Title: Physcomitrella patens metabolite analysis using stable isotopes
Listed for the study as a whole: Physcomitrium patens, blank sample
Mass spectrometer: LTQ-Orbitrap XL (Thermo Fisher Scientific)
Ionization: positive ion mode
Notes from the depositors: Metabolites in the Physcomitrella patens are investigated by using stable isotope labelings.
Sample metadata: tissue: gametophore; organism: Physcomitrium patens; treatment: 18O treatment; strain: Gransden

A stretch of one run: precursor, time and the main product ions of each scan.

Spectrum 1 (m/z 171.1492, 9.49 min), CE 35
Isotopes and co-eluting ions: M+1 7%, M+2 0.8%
#Ion m/z	I(rel)
89.1212	999
153.1850	75

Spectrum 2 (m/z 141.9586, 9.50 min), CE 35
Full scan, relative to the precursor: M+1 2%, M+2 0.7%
#Ion m/z	I(rel)
98.0145	999
113.9964	113

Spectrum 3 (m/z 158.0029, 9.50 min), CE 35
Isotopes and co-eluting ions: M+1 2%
#Ion m/z	I(rel)
106.9849	298
117.0256	999
140.0900	31
149.0490	20

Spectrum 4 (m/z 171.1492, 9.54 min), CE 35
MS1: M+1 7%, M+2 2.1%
#Ion m/z	I(rel)
89.8688	39
97.0961	73
98.9344	34
113.1132	121
125.0679	148
126.1420	42
128.1655	58
129.1491	109
130.0851	185
132.1037	24
139.0564	30
141.0551	110
150.1491	113
151.8777	55
153.1148	999
154.1310	28
156.0993	37
159.9913	60

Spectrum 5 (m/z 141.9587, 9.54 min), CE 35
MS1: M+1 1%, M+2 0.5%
#Ion m/z	I(rel)
98.0419	999
113.9900	113

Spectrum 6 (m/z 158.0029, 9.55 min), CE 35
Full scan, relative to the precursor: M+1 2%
#Ion m/z	I(rel)
107.0050	287
117.0058	999
140.0802	48
148.9328	21

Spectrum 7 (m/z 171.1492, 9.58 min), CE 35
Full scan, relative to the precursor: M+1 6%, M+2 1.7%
#Ion m/z	I(rel)
87.0442	21
90.0241	22
97.1302	99
99.0107	58
107.0025	67
109.9659	21
125.1362	285
125.8469	55
126.9073	92
129.0819	83
130.1040	258
139.1378	135
150.9774	39
153.0494	999
157.9055	37
158.9618	37
162.7972	208

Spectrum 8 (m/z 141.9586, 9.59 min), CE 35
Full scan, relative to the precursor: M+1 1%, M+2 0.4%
#Ion m/z	I(rel)
98.0262	999
114.0720	105

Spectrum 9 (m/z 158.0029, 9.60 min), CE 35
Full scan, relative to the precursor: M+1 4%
#Ion m/z	I(rel)
107.0281	337
114.0218	27
117.0150	999
140.0424	39

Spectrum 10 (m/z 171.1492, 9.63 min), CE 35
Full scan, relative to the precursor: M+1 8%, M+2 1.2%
#Ion m/z	I(rel)
112.1143	23
127.0656	82
130.1246	197
139.0984	30
153.1481	999
156.1272	30
162.8319	22

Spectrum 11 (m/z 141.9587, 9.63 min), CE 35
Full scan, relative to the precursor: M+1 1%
#Ion m/z	I(rel)
98.0669	999
113.9612	109

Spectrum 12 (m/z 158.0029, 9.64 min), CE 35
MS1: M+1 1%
#Ion m/z	I(rel)
107.0898	291
112.0462	21
114.0991	23
117.0338	999
139.9836	33

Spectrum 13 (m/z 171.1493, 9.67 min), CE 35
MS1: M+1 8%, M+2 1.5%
#Ion m/z	I(rel)
55.0383	22
72.1043	999
73.0782	157
93.1114	54
101.1188	37
112.1356	38
125.0925	41
127.0305	48
135.0520	156
143.0733	59
150.0824	39
153.1259	564

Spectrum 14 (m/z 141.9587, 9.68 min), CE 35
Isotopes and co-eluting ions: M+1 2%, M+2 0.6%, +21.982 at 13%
#Ion m/z	I(rel)
98.0644	999
101.1355	23
114.0283	107

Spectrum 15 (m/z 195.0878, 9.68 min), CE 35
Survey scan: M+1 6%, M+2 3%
#Ion m/z	I(rel)
133.1388	111
138.1038	999
154.0934	30
176.9891	597
179.1278	55
180.1541	20

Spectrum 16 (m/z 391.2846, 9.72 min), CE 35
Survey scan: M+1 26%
#Ion m/z	I(rel)
149.0454	999
167.0834	236
278.8614	397

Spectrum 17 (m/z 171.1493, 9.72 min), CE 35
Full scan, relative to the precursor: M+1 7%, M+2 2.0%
#Ion m/z	I(rel)
72.0956	999
73.1078	126
85.0727	20
97.1087	36
109.1146	59
111.0633	140
113.1169	33
130.1526	58
139.0548	33
143.0762	62
150.0243	51
153.1044	594
158.9056	49
162.7993	27

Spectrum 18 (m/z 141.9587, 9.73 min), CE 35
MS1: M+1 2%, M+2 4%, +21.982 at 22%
#Ion m/z	I(rel)
98.0347	999
101.0465	20
113.9755	132

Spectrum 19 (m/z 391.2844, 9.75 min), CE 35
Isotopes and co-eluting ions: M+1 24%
#Ion m/z	I(rel)
149.0878	999
167.0802	211
259.2356	20
259.9774	66
260.7093	41
278.8857	299
372.8938	39

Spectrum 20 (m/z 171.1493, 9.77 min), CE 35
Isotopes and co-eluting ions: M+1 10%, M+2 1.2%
#Ion m/z	I(rel)
89.1191	999
129.9865	21
153.1657	103

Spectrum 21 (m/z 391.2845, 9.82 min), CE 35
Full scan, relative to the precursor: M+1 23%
#Ion m/z	I(rel)
149.0521	999
167.0731	174
259.0375	26
259.8394	38
278.8855	332
331.0673	26
373.0938	57

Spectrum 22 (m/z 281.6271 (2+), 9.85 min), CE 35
#Ion m/z	I(rel)
130.0906	51
185.6684	39
208.6202	67
217.1599	999
250.1118	57
273.1048	163
304.2003	64

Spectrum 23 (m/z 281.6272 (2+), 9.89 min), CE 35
#Ion m/z	I(rel)
130.1113	49
152.6286	25
185.6386	43
208.6015	73
217.1165	999
250.2042	68
273.1326	169
304.1790	69
370.1936	23
433.2095	22

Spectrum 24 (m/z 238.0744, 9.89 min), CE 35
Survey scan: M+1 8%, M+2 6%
#Ion m/z	I(rel)
120.0426	23
180.1545	22
202.1080	238
202.9836	21
220.0777	999
221.0879	24
222.9875	28

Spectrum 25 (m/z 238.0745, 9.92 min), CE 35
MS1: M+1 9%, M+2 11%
#Ion m/z	I(rel)
120.0261	32
180.0515	25
202.0932	240
220.0179	999
221.0540	36
222.9482	50

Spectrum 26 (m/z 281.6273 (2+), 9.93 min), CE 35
#Ion m/z	I(rel)
130.0312	60
134.1352	42
152.7146	26
185.7079	37
208.6289	73
217.2026	999
250.2551	62
265.0139	25
273.1026	170
304.2085	62
433.2870	21

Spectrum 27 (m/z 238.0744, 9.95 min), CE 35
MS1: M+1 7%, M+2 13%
#Ion m/z	I(rel)
180.0171	29
202.0713	250
203.0355	53
219.1274	71
220.0818	999
221.0561	233
222.1073	31
223.0037	195

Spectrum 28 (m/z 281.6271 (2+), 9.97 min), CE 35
#Ion m/z	I(rel)
130.1266	69
134.2097	103
152.6948	25
185.6099	54
208.7807	119
211.0976	32
217.0830	999
217.7987	71
239.5717	25
245.3696	41
250.1621	63
263.0828	77
265.1075	110
266.0310	38
273.1910	202
304.1653	87
370.1934	26
433.3843	26

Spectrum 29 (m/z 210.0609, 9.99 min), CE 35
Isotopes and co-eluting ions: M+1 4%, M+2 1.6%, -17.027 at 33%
#Ion m/z	I(rel)
175.0353	69
191.1798	142
192.8769	999
194.0473	27

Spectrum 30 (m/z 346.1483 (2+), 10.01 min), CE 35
#Ion m/z	I(rel)
214.0994	179
217.1222	268
217.7415	21
250.2501	39
273.1959	47
281.6848	999
314.7367	24
337.6288	70
